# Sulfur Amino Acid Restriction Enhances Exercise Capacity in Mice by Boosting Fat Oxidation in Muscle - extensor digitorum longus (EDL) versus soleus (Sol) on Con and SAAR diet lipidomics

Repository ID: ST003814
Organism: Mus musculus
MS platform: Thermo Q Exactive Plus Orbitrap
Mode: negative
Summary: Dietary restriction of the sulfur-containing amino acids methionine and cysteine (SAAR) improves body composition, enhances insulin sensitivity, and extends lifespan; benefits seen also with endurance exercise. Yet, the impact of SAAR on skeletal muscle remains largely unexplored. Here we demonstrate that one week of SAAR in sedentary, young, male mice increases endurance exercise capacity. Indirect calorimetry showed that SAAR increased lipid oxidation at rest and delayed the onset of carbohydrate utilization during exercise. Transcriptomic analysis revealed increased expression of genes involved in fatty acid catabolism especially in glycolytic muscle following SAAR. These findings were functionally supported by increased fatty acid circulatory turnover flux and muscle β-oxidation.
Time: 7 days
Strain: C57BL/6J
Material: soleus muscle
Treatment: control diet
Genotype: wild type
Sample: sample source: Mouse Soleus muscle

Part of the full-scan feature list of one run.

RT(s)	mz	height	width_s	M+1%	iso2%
648	832.571	2.2e5	11	-	-
650	256.101	6.9e5	14	-	-
650	626.271	2.6e5	6	-	-
650	686.399	2.5e5	18	-	-
650	751.576	2.2e5	31	-	-
650	309.280	1.9e5	36	-	-
650	565.484	1.7e5	14	-	-
650	395.274	1.7e5	6	-	-
650	892.593	1.6e5	14	-	-
650	379.322	1.5e5	31	-	-
650	522.461	1.4e5	10	-	-
651	663.458	6.5e5	8	44	-
651	325.275	5.7e5	10	-	-
651	393.278	5.7e5	7	-	-
651	303.069	5.4e5	14	-	-
651	432.114	3.7e5	11	-	-
651	490.147	3.5e5	11	-	-
651	735.313	3.3e5	24	-	-
651	946.524	3.2e5	12	-	-
651	859.677	3.0e5	8	-	-
651	984.879	2.9e5	19	-	-
651	977.563	2.5e5	11	58	-
652	414.079	8.6e5	11	-	-
652	219.855	6.2e5	11	-	-
652	472.298	5.9e5	8	-	-
652	381.337	5.3e5	42	-	-
652	726.260	4.8e5	24	-	-
652	353.210	4.5e5	14	-	-
652	367.285	4.1e5	21	-	-
652	409.311	3.8e5	7	-	-
652	778.502	3.6e5	10	-	-
652	965.759	3.2e5	10	44	-
652	997.763	2.7e5	11	-	-
652	710.265	2.6e5	21	-	-
652	255.886	2.0e5	11	-	-
652	637.541	1.4e5	29	-	-
652	369.337	1.4e5	15	-	-
652	653.536	1.3e5	34	-	-
654	935.876	1.1e6	14	72	-
654	433.113	8.1e5	10	12	38
654	762.634	7.1e5	11	-	-
654	685.396	6.8e5	17	-	-
654	309.174	6.1e5	7	-	-
654	430.113	5.7e5	10	-	-
654	636.338	5.6e5	7	34	49
654	440.118	5.4e5	8	-	-
654	254.844	5.2e5	11	-	-
654	341.109	4.9e5	167	-	-
654	236.105	4.3e5	35	-	-
654	484.213	4.2e5	11	-	-
654	351.221	3.8e5	14	-	-
654	411.348	3.7e5	7	-	-
654	399.311	3.4e5	6	-	-
654	485.311	3.4e5	10	-	-
654	476.085	3.1e5	8	-	-
654	516.311	3.0e5	10	-	-
654	673.469	2.9e5	7	-	-
654	254.585	2.8e5	10	-	-
654	309.101	1.8e5	11	-	-
654	215.093	1.7e5	48	-	-
654	991.579	1.6e5	10	-	-
654	215.129	1.5e5	19	-	-
654	254.972	1.4e5	12	-	-
654	243.937	1.4e5	7	-	-
654	279.162	1.4e5	12	-	-
655	221.852	8.2e5	11	-	-
655	388.285	7.9e5	7	18	-
655	431.112	5.8e5	10	-	-
655	481.426	5.5e5	11	-	-
655	223.886	5.2e5	11	-	-
655	893.681	4.2e5	8	41	-
655	427.114	3.8e5	11	-	-
655	930.528	3.7e5	15	70	-
655	442.116	3.7e5	8	-	-
655	573.489	3.5e5	14	-	-
655	294.179	2.8e5	19	-	-
655	708.251	1.7e5	14	-	-
655	960.554	1.3e5	22	-	-
657	732.294	5.7e5	36	37	-
657	697.462	5.5e5	12	54	-
657	811.677	5.3e5	11	60	-
657	521.457	4.7e5	28	-	-
657	255.625	4.6e5	10	-	-
657	300.205	3.8e5	7	-	-
657	627.414	2.5e5	10	-	-
657	429.112	2.0e5	10	-	-
657	993.593	2.0e5	11	-	-
657	947.530	1.8e5	11	-	-
658	501.242	4.4e5	12	19	-
658	488.150	3.0e5	7	-	-
658	263.949	2.7e5	15	-	-
658	535.461	2.7e5	11	-	-
658	719.616	1.5e5	12	-	-
659	318.252	9.5e5	28	-	-
659	451.416	9.0e5	13	-	-
659	734.310	7.2e5	49	-	-
659	849.570	4.6e5	10	67	-
659	313.192	3.7e5	12	-	-
659	928.512	3.3e5	14	-	-
659	295.264	2.3e5	15	-	-
